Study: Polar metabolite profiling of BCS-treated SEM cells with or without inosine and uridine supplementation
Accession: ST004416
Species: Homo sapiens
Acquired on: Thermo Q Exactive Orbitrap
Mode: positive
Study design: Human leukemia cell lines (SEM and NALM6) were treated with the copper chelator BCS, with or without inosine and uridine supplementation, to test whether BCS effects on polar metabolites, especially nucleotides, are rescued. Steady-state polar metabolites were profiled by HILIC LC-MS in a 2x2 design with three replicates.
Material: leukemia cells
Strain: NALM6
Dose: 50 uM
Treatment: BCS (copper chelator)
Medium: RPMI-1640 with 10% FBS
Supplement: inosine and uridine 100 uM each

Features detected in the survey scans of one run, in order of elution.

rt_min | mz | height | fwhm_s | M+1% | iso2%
6.44 | 251.185 | 2.5e5 | 91 | - | -
6.44 | 380.155 | 2.5e5 | 12 | - | -
6.44 | 198.089 | 2.3e5 | 17 | - | -
6.44 | 308.133 | 2.2e5 | 22 | - | -
6.44 | 809.587 | 2.1e5 | 47 | - | -
6.44 | 114.066 | 1.8e5 | 17 | - | -
6.44 | 386.168 | 1.6e5 | 13 | - | -
6.44 | 168.011 | 1.4e5 | 29 | - | -
6.44 | 349.038 | 1.4e5 | 16 | - | -
6.44 | 148.047 | 1.4e5 | 13 | - | -
6.44 | 339.139 | 1.3e5 | 13 | - | -
6.44 | 224.058 | 1.2e5 | 8 | - | -
6.44 | 326.084 | 1.1e5 | 8 | - | -
6.46 | 119.034 | 3.1e5 | 18 | - | -
6.46 | 185.044 | 2.6e5 | 22 | - | -
6.46 | 144.096 | 2.3e5 | 21 | - | -
6.46 | 101.023 | 1.7e5 | 15 | - | -
6.46 | 813.617 | 1.5e5 | 22 | - | -
6.46 | 246.061 | 1.5e5 | 40 | - | -
6.46 | 160.060 | 1.4e5 | 16 | - | -
6.46 | 203.055 | 1.4e5 | 13 | - | -
6.46 | 468.389 | 1.3e5 | 8 | - | -
6.48 | 327.103 | 9.7e5 | 22 | - | -
6.48 | 367.049 | 4.6e5 | 24 | - | -
6.48 | 814.461 | 3.5e5 | 35 | 63 | -
6.48 | 246.001 | 3.3e5 | 28 | - | -
6.48 | 488.139 | 1.8e5 | 8 | - | -
6.48 | 719.576 | 1.2e5 | 14 | - | -
6.50 | 289.055 | 9.6e5 | 24 | 16 | -
6.50 | 191.038 | 3.8e5 | 18 | - | -
6.50 | 426.124 | 1.9e5 | 65 | - | -
6.50 | 342.102 | 1.8e5 | 50 | - | -
6.50 | 358.367 | 1.5e5 | 59 | - | -
6.50 | 112.076 | 1.5e5 | 30 | - | -
6.50 | 703.010 | 1.2e5 | 9 | - | -
6.50 | 290.269 | 1.2e5 | 16 | - | -
6.50 | 147.080 | 1.2e5 | 7 | - | -
6.52 | 329.047 | 4.8e5 | 17 | - | -
6.52 | 125.090 | 1.4e5 | 55 | - | -
6.52 | 286.248 | 1.2e5 | 21 | - | -
6.54 | 144.102 | 2.5e5 | 31 | - | -
6.54 | 428.384 | 1.6e5 | 37 | - | -
6.54 | 128.107 | 1.5e5 | 32 | - | -
6.54 | 294.116 | 1.2e5 | 16 | - | -
6.54 | 129.139 | 1.2e5 | 20 | - | -
6.54 | 304.066 | 1.1e5 | 7 | - | -
6.56 | 234.097 | 7.7e5 | 60 | - | -
6.56 | 191.102 | 7.1e5 | 7 | - | -
6.56 | 247.092 | 5.3e5 | 7 | - | -
6.56 | 437.092 | 4.7e5 | 7 | - | -
6.56 | 156.102 | 2.7e5 | 32 | - | -
6.56 | 198.076 | 1.3e5 | 8 | - | -
6.56 | 333.062 | 1.2e5 | 19 | - | -
6.56 | 368.099 | 1.2e5 | 9 | - | -
6.56 | 736.574 | 1.1e5 | 10 | - | -
6.56 | 155.081 | 1.1e5 | 21 | - | -
6.56 | 101.071 | 1.1e5 | 13 | - | -
6.58 | 462.361 | 3.1e5 | 111 | - | -
6.58 | 172.141 | 1.5e5 | 61 | - | -
6.58 | 314.146 | 1.5e5 | 51 | - | -
6.58 | 344.227 | 1.1e5 | 6 | - | -
6.59 | 116.104 | 5.2e5 | 13 | - | -
6.59 | 247.128 | 4.6e5 | 17 | - | -
6.59 | 116.038 | 4.4e5 | 21 | - | -
6.59 | 385.128 | 4.4e5 | 17 | - | -
6.59 | 213.123 | 3.5e5 | 28 | - | -
6.59 | 422.129 | 2.6e5 | 19 | - | -
6.59 | 147.092 | 2.2e5 | 80 | - | -
6.59 | 814.629 | 1.4e5 | 49 | - | -
6.59 | 796.618 | 9.2e4 | 9 | - | -
6.61 | 244.129 | 5.3e5 | 20 | - | -
6.61 | 329.004 | 2.3e5 | 70 | - | -
6.61 | 123.040 | 1.6e5 | 30 | - | -
6.61 | 186.124 | 8.7e4 | 10 | - | -
6.63 | 810.132 | 5.9e5 | 19 | 28 | -
6.63 | 116.067 | 5.7e5 | 15 | - | -
6.63 | 329.061 | 1.7e5 | 10 | - | -
6.63 | 201.051 | 1.4e5 | 35 | - | -
6.63 | 202.082 | 1.3e5 | 9 | - | -
6.65 | 200.164 | 1.9e5 | 61 | - | -
6.65 | 155.107 | 1.3e5 | 17 | - | -
6.67 | 350.326 | 1.7e5 | 27 | - | -
6.67 | 252.071 | 1.5e5 | 13 | - | -
6.67 | 506.347 | 1.4e5 | 10 | - | -
6.67 | 274.092 | 1.3e5 | 12 | - | -
6.67 | 364.123 | 1.1e5 | 15 | - | -
6.69 | 215.055 | 3.5e5 | 32 | - | -
6.69 | 307.113 | 2.2e5 | 29 | - | -
6.69 | 151.096 | 2.1e5 | 77 | - | -
6.69 | 233.085 | 1.2e5 | 22 | - | -
6.69 | 158.081 | 1.1e5 | 23 | - | -
6.69 | 216.196 | 1.0e5 | 7 | - | -
6.69 | 135.101 | 1.0e5 | 14 | - | -
6.69 | 170.081 | 9.4e4 | 13 | - | -
6.71 | 88.076 | 7.9e5 | 81 | - | -
6.71 | 257.026 | 4.4e5 | 13 | - | -
6.71 | 330.102 | 1.2e5 | 19 | - | -
6.73 | 149.027 | 3.7e5 | 19 | - | -
6.73 | 345.081 | 1.1e5 | 23 | - | -
6.73 | 472.240 | 1.1e5 | 10 | - | -
6.73 | 371.315 | 1.0e5 | 29 | - | -
6.73 | 752.513 | 8.7e4 | 9 | - | -
6.73 | 315.174 | 8.4e4 | 7 | - | -
6.75 | 245.113 | 1.1e5 | 10 | - | -
6.75 | 305.268 | 1.0e5 | 12 | - | -
6.75 | 178.123 | 9.5e4 | 9 | - | -
6.77 | 236.014 | 1.4e5 | 9 | - | -
6.77 | 413.022 | 1.1e5 | 9 | - | -
6.77 | 353.324 | 1.1e5 | 12 | - | -
6.79 | 186.076 | 3.8e5 | 28 | - | -
6.79 | 168.049 | 2.3e5 | 22 | - | -
6.79 | 445.382 | 2.1e5 | 76 | - | -
6.79 | 154.044 | 1.7e5 | 15 | - | -
6.79 | 140.071 | 1.6e5 | 10 | - | -
6.79 | 461.206 | 1.4e5 | 12 | - | -
6.79 | 216.050 | 1.4e5 | 9 | - | -
6.81 | 344.090 | 5.2e5 | 15 | - | -
6.81 | 130.086 | 3.1e5 | 37 | - | -
6.81 | 138.091 | 1.1e5 | 16 | - | -
6.83 | 237.196 | 9.1e4 | 13 | - | -
6.85 | 362.120 | 3.3e5 | 10 | - | -
6.85 | 212.059 | 1.9e5 | 15 | - | -
6.85 | 384.295 | 1.1e5 | 13 | - | -
6.86 | 444.379 | 6.0e5 | 107 | - | -
6.86 | 285.013 | 2.5e5 | 13 | - | -
6.86 | 311.108 | 2.5e5 | 36 | - | -
6.86 | 167.034 | 1.8e5 | 68 | - | -
6.86 | 393.102 | 1.4e5 | 10 | - | -
6.86 | 379.086 | 1.2e5 | 19 | - | -
6.88 | 203.103 | 9.4e5 | 24 | 10 | -
6.88 | 148.097 | 6.0e5 | 43 | - | -
6.88 | 173.021 | 4.9e5 | 13 | - | -
6.88 | 167.045 | 3.6e5 | 16 | - | -
6.88 | 137.035 | 2.4e5 | 18 | - | -
6.88 | 224.113 | 2.3e5 | 18 | - | -
6.88 | 279.118 | 2.3e5 | 23 | - | -
6.88 | 194.085 | 2.2e5 | 58 | - | -
6.88 | 332.075 | 1.9e5 | 18 | - | -
6.88 | 361.208 | 1.6e5 | 15 | - | -
6.88 | 340.987 | 1.5e5 | 13 | - | -
6.88 | 365.107 | 1.3e5 | 21 | - | -
6.88 | 736.574 | 1.3e5 | 36 | - | -
6.88 | 428.131 | 1.3e5 | 6 | - | -
6.88 | 179.064 | 1.1e5 | 27 | - | -
6.90 | 438.100 | 7.8e5 | 14 | 15 | -
6.90 | 248.076 | 4.0e5 | 37 | - | -
6.90 | 155.045 | 3.8e5 | 28 | - | -
6.90 | 98.984 | 3.3e5 | 14 | - | -
6.90 | 366.139 | 2.1e5 | 37 | - | -
6.90 | 413.062 | 1.6e5 | 7 | - | -
6.90 | 251.076 | 1.2e5 | 20 | - | -
6.92 | 185.056 | 8.1e5 | 18 | - | -
6.92 | 366.115 | 5.9e5 | 13 | - | -
6.92 | 247.093 | 4.9e5 | 29 | - | -
6.92 | 213.016 | 3.0e5 | 12 | - | -
6.92 | 296.097 | 2.8e5 | 62 | - | -
6.92 | 190.071 | 2.6e5 | 31 | - | -
6.92 | 259.092 | 2.0e5 | 16 | - | -
6.92 | 706.536 | 2.0e5 | 37 | - | -
6.92 | 102.091 | 1.9e5 | 77 | - | -
6.92 | 160.060 | 1.5e5 | 32 | - | -
6.92 | 245.076 | 1.4e5 | 22 | - | -
6.94 | 293.097 | 6.7e5 | 35 | - | -
6.94 | 300.994 | 6.3e5 | 14 | - | -
6.94 | 298.093 | 5.3e5 | 16 | - | -
6.94 | 235.092 | 5.2e5 | 29 | - | -
6.94 | 275.073 | 5.1e5 | 37 | - | -
6.94 | 305.001 | 4.8e5 | 14 | - | -
6.94 | 138.076 | 3.0e5 | 36 | - | -
6.94 | 718.572 | 2.3e5 | 77 | 50 | -
6.94 | 412.389 | 2.1e5 | 81 | - | -
6.94 | 231.145 | 2.1e5 | 20 | - | -
6.94 | 138.055 | 2.0e5 | 79 | - | -
6.94 | 84.509 | 2.0e5 | 69 | - | -
6.94 | 187.071 | 1.9e5 | 29 | - | -
6.94 | 156.065 | 1.8e5 | 72 | - | -
6.94 | 322.009 | 1.8e5 | 12 | - | -
6.94 | 399.088 | 1.7e5 | 20 | - | -
6.94 | 89.035 | 1.6e5 | 30 | - | -
6.94 | 720.587 | 1.5e5 | 35 | - | -
6.94 | 154.050 | 1.4e5 | 82 | - | -
6.94 | 178.123 | 1.3e5 | 29 | - | -
6.94 | 836.612 | 1.3e5 | 29 | - | -
6.94 | 164.995 | 1.3e5 | 7 | - | -
6.94 | 160.024 | 1.1e5 | 5 | - | -
6.94 | 188.055 | 1.1e5 | 13 | - | -
6.94 | 150.112 | 1.1e5 | 19 | - | -
6.96 | 236.076 | 9.0e5 | 15 | - | -
6.96 | 278.086 | 6.6e5 | 47 | - | -
6.96 | 322.106 | 5.5e5 | 13 | - | -
6.96 | 303.049 | 3.5e5 | 16 | - | -
6.96 | 454.118 | 3.2e5 | 23 | - | -
6.96 | 704.577 | 2.8e5 | 39 | - | -
6.96 | 284.097 | 2.5e5 | 24 | - | -
6.96 | 218.066 | 2.0e5 | 35 | - | -
6.96 | 217.070 | 2.0e5 | 45 | - | -
6.96 | 785.586 | 1.7e5 | 35 | - | -
6.96 | 270.118 | 1.5e5 | 39 | - | -
6.96 | 395.995 | 1.5e5 | 27 | - | -
6.96 | 123.080 | 1.4e5 | 38 | - | -
6.96 | 160.097 | 1.1e5 | 9 | - | -
6.96 | 100.076 | 8.9e4 | 13 | - | -
6.98 | 164.055 | 5.0e5 | 28 | - | -
6.98 | 217.082 | 4.7e5 | 23 | - | -
6.98 | 331.044 | 4.2e5 | 16 | - | -
6.98 | 138.049 | 2.5e5 | 21 | - | -
6.98 | 229.957 | 2.1e5 | 14 | - | -
6.98 | 126.055 | 1.5e5 | 46 | - | -
6.98 | 230.066 | 1.4e5 | 42 | - | -
6.98 | 275.135 | 1.4e5 | 15 | - | -
6.98 | 113.023 | 1.3e5 | 10 | - | -
6.98 | 795.607 | 1.2e5 | 17 | - | -
6.98 | 315.080 | 1.0e5 | 16 | - | -
7.00 | 173.056 | 9.4e5 | 32 | - | -
7.00 | 84.044 | 8.6e5 | 32 | - | -
7.00 | 276.071 | 6.9e5 | 32 | - | -
7.00 | 249.060 | 5.8e5 | 13 | - | -
7.00 | 236.150 | 5.5e5 | 16 | - | -
7.00 | 196.073 | 5.3e5 | 29 | - | -
7.00 | 231.050 | 4.9e5 | 15 | - | -
7.00 | 326.088 | 4.4e5 | 18 | - | -
7.00 | 180.087 | 4.2e5 | 28 | - | -
7.00 | 133.032 | 4.0e5 | 17 | - | -
7.00 | 266.087 | 3.9e5 | 32 | - | -
7.00 | 271.042 | 3.9e5 | 18 | - | -
7.00 | 280.102 | 3.8e5 | 55 | - | -
7.00 | 260.076 | 3.4e5 | 39 | - | -
7.00 | 813.682 | 3.3e5 | 49 | 50 | -
7.00 | 472.110 | 3.0e5 | 12 | - | -
7.00 | 171.040 | 2.7e5 | 30 | - | -
7.00 | 144.065 | 1.9e5 | 77 | - | -
7.00 | 500.105 | 1.8e5 | 13 | - | -
7.00 | 815.697 | 1.6e5 | 40 | - | -
7.00 | 71.939 | 1.6e5 | 76 | - | -
7.00 | 219.057 | 1.5e5 | 59 | - | -
7.00 | 233.113 | 1.5e5 | 14 | - | -
7.00 | 196.060 | 1.3e5 | 36 | - | -
7.00 | 92.110 | 1.3e5 | 16 | - | -
7.00 | 362.108 | 1.3e5 | 8 | - | -
7.00 | 173.044 | 1.2e5 | 9 | - | -
7.00 | 548.504 | 1.2e5 | 43 | - | -
7.02 | 150.076 | 2.1e5 | 54 | - | -
7.02 | 813.619 | 1.6e5 | 24 | - | -
7.02 | 254.069 | 1.5e5 | 8 | - | -
7.02 | 290.268 | 1.3e5 | 21 | - | -
7.02 | 270.315 | 1.1e5 | 24 | - | -
7.02 | 440.103 | 1.1e5 | 7 | - | -
7.04 | 150.058 | 8.6e5 | 18 | - | -
7.04 | 282.118 | 4.1e5 | 18 | - | -
7.04 | 194.102 | 3.0e5 | 28 | - | -
7.04 | 172.061 | 2.5e5 | 32 | - | -
7.04 | 264.107 | 2.5e5 | 12 | - | -
7.04 | 215.066 | 2.0e5 | 40 | - | -
7.04 | 352.123 | 1.8e5 | 21 | - | -
7.04 | 244.081 | 1.6e5 | 25 | - | -
7.04 | 368.118 | 1.6e5 | 10 | - | -
7.04 | 498.109 | 1.5e5 | 12 | - | -
7.04 | 325.092 | 1.4e5 | 13 | - | -
7.04 | 775.602 | 1.4e5 | 59 | - | -
7.04 | 168.077 | 1.4e5 | 13 | - | -
7.04 | 176.055 | 1.4e5 | 28 | - | -
7.04 | 84.620 | 1.0e5 | 16 | - | -
7.04 | 87.399 | 9.6e4 | 8 | - | -
7.06 | 210.061 | 5.5e5 | 33 | - | -
7.06 | 401.214 | 4.3e5 | 28 | - | -
7.06 | 790.621 | 2.7e5 | 69 | - | -
7.06 | 248.143 | 2.5e5 | 17 | - | -
7.06 | 164.143 | 2.3e5 | 67 | - | -
7.06 | 744.589 | 1.9e5 | 64 | - | -
7.06 | 344.135 | 1.8e5 | 15 | - | -
7.06 | 245.113 | 1.5e5 | 27 | - | -
7.06 | 380.118 | 1.4e5 | 40 | - | -
7.06 | 209.003 | 1.4e5 | 15 | - | -
7.06 | 386.129 | 1.4e5 | 9 | - | -
7.08 | 156.072 | 7.5e5 | 20 | - | -
7.08 | 354.083 | 6.5e5 | 7 | - | -
7.08 | 563.110 | 3.5e5 | 21 | - | -
7.08 | 265.103 | 3.1e5 | 12 | - | -
7.08 | 172.133 | 3.0e5 | 76 | - | -
7.08 | 274.103 | 2.1e5 | 31 | - | -
7.08 | 216.087 | 2.0e5 | 62 | - | -
7.08 | 213.087 | 1.9e5 | 53 | - | -
7.08 | 292.113 | 1.5e5 | 5 | - | -
7.08 | 229.082 | 1.5e5 | 23 | - | -
7.08 | 239.066 | 1.5e5 | 29 | - | -
7.08 | 201.039 | 1.4e5 | 22 | - | -
7.08 | 280.162 | 1.3e5 | 20 | - | -
7.08 | 294.116 | 1.3e5 | 17 | - | -
7.10 | 230.113 | 2.2e5 | 20 | - | -
7.10 | 377.085 | 2.1e5 | 22 | - | -
7.10 | 392.118 | 1.5e5 | 33 | - | -
7.10 | 282.082 | 1.2e5 | 16 | - | -
7.11 | 336.325 | 3.6e5 | 81 | - | -
7.11 | 359.038 | 2.3e5 | 18 | - | -
7.11 | 518.152 | 2.0e5 | 15 | - | -
7.11 | 387.089 | 1.3e5 | 39 | - | -
7.11 | 91.058 | 1.1e5 | 12 | - | -
7.11 | 322.295 | 1.1e5 | 14 | - | -
7.11 | 128.107 | 9.9e4 | 7 | - | -
7.13 | 252.144 | 8.9e5 | 21 | - | -
7.13 | 349.090 | 3.8e5 | 20 | - | -
7.13 | 188.092 | 2.4e5 | 38 | - | -
7.13 | 291.082 | 2.1e5 | 16 | - | -
7.13 | 446.167 | 1.3e5 | 8 | - | -
7.15 | 202.035 | 7.6e5 | 15 | - | -
7.15 | 397.073 | 4.8e5 | 20 | - | -
7.15 | 214.071 | 3.5e5 | 45 | - | -
7.15 | 227.102 | 1.9e5 | 40 | - | -
7.15 | 123.040 | 1.3e5 | 18 | - | -
7.15 | 310.130 | 1.2e5 | 12 | - | -
7.17 | 146.081 | 4.9e5 | 23 | - | -
7.17 | 321.092 | 1.4e5 | 23 | - | -
7.17 | 796.618 | 1.2e5 | 20 | - | -
7.17 | 170.081 | 1.0e5 | 6 | - | -
7.19 | 206.072 | 5.6e5 | 18 | - | -
7.19 | 191.066 | 5.4e5 | 32 | - | -
7.19 | 357.081 | 2.4e5 | 27 | - | -
7.19 | 319.076 | 2.3e5 | 15 | - | -
7.19 | 316.063 | 2.1e5 | 55 | - | -
7.19 | 175.043 | 1.9e5 | 38 | - | -
7.19 | 238.092 | 1.4e5 | 20 | - | -
7.19 | 234.061 | 1.4e5 | 7 | - | -
7.19 | 437.092 | 1.3e5 | 17 | - | -
7.19 | 191.980 | 1.3e5 | 13 | - | -
7.19 | 348.094 | 1.2e5 | 13 | - | -
7.19 | 332.061 | 1.2e5 | 13 | - | -
7.19 | 335.058 | 1.1e5 | 12 | - | -
7.19 | 127.050 | 1.0e5 | 8 | - | -
7.19 | 115.123 | 1.0e5 | 18 | - | -
7.21 | 205.118 | 4.8e5 | 16 | - | -
7.21 | 354.336 | 3.0e5 | 68 | - | -
7.21 | 142.050 | 2.3e5 | 39 | - | -
7.21 | 143.034 | 1.7e5 | 27 | - | -
7.21 | 433.094 | 1.6e5 | 23 | - | -
7.21 | 233.046 | 1.5e5 | 13 | - | -
7.21 | 346.124 | 1.5e5 | 12 | - | -
7.21 | 317.047 | 1.2e5 | 9 | - | -
7.21 | 344.227 | 1.1e5 | 7 | - | -
7.21 | 720.587 | 1.1e5 | 15 | - | -
7.23 | 214.032 | 9.4e5 | 28 | - | -
7.23 | 220.081 | 5.2e5 | 38 | - | -
7.23 | 187.108 | 3.2e5 | 16 | - | -
7.23 | 395.132 | 1.9e5 | 14 | - | -
7.23 | 303.068 | 1.7e5 | 23 | - | -
7.23 | 174.128 | 1.2e5 | 20 | - | -
7.25 | 174.088 | 2.3e5 | 23 | - | -
7.25 | 208.081 | 2.0e5 | 27 | - | -
7.25 | 309.041 | 1.3e5 | 17 | - | -
7.25 | 246.061 | 1.3e5 | 10 | - | -
7.25 | 345.042 | 1.3e5 | 15 | - | -
7.25 | 184.060 | 1.2e5 | 17 | - | -
7.27 | 375.198 | 4.7e5 | 21 | - | -
7.27 | 268.102 | 4.2e5 | 25 | - | -
7.27 | 178.071 | 3.5e5 | 15 | - | -
7.27 | 277.102 | 3.2e5 | 20 | - | -
7.27 | 405.100 | 2.4e5 | 23 | - | -
7.27 | 273.057 | 2.1e5 | 16 | - | -
7.27 | 304.065 | 1.4e5 | 22 | - | -
7.27 | 230.006 | 1.2e5 | 21 | - | -
7.27 | 416.225 | 9.7e4 | 8 | - | -
7.29 | 202.071 | 5.7e5 | 39 | - | -
7.29 | 146.980 | 3.3e5 | 18 | - | -
7.29 | 314.084 | 2.5e5 | 16 | - | -
7.29 | 234.077 | 2.3e5 | 27 | - | -
7.29 | 283.078 | 1.5e5 | 27 | - | -
7.29 | 292.102 | 1.2e5 | 20 | - | -
7.29 | 256.093 | 1.1e5 | 10 | - | -
7.29 | 162.040 | 1.0e5 | 12 | - | -
7.31 | 124.999 | 6.6e5 | 6 | - | -
7.31 | 231.097 | 5.9e5 | 31 | - | -
7.31 | 291.068 | 5.7e5 | 12 | - | -
7.31 | 191.102 | 3.9e5 | 17 | - | -
7.31 | 162.076 | 2.5e5 | 45 | - | -
7.33 | 144.982 | 7.5e5 | 20 | - | -
7.33 | 332.146 | 2.8e5 | 22 | - | -
7.33 | 123.080 | 1.2e5 | 15 | - | -
7.35 | 201.087 | 3.0e5 | 18 | - | -
7.35 | 312.092 | 1.5e5 | 8 | - | -
7.37 | 354.083 | 4.8e5 | 6 | - | -
7.37 | 676.061 | 4.3e5 | 13 | - | -
7.37 | 410.373 | 2.0e5 | 77 | - | -
7.37 | 124.039 | 1.8e5 | 10 | - | -
7.37 | 403.084 | 1.5e5 | 51 | - | -
7.37 | 384.295 | 1.4e5 | 22 | - | -
7.37 | 142.123 | 1.3e5 | 9 | - | -
7.37 | 719.576 | 1.1e5 | 9 | - | -
7.38 | 296.131 | 1.0e6 | 114 | - | -
7.38 | 132.070 | 5.3e5 | 6 | - | -
7.38 | 258.083 | 3.9e5 | 10 | - | -
7.38 | 131.085 | 2.7e5 | 85 | - | -
7.38 | 327.008 | 2.4e5 | 62 | - | -
7.38 | 193.159 | 1.7e5 | 76 | - | -
7.38 | 216.050 | 1.2e5 | 10 | - | -
7.38 | 213.160 | 1.1e5 | 25 | - | -
7.40 | 402.132 | 6.6e5 | 8 | - | -
7.40 | 229.118 | 2.4e5 | 47 | - | -
7.40 | 245.194 | 2.4e5 | 74 | - | -
7.40 | 448.175 | 2.2e5 | 9 | - | -
7.40 | 147.029 | 2.1e5 | 15 | - | -
7.40 | 300.201 | 1.8e5 | 59 | - | -
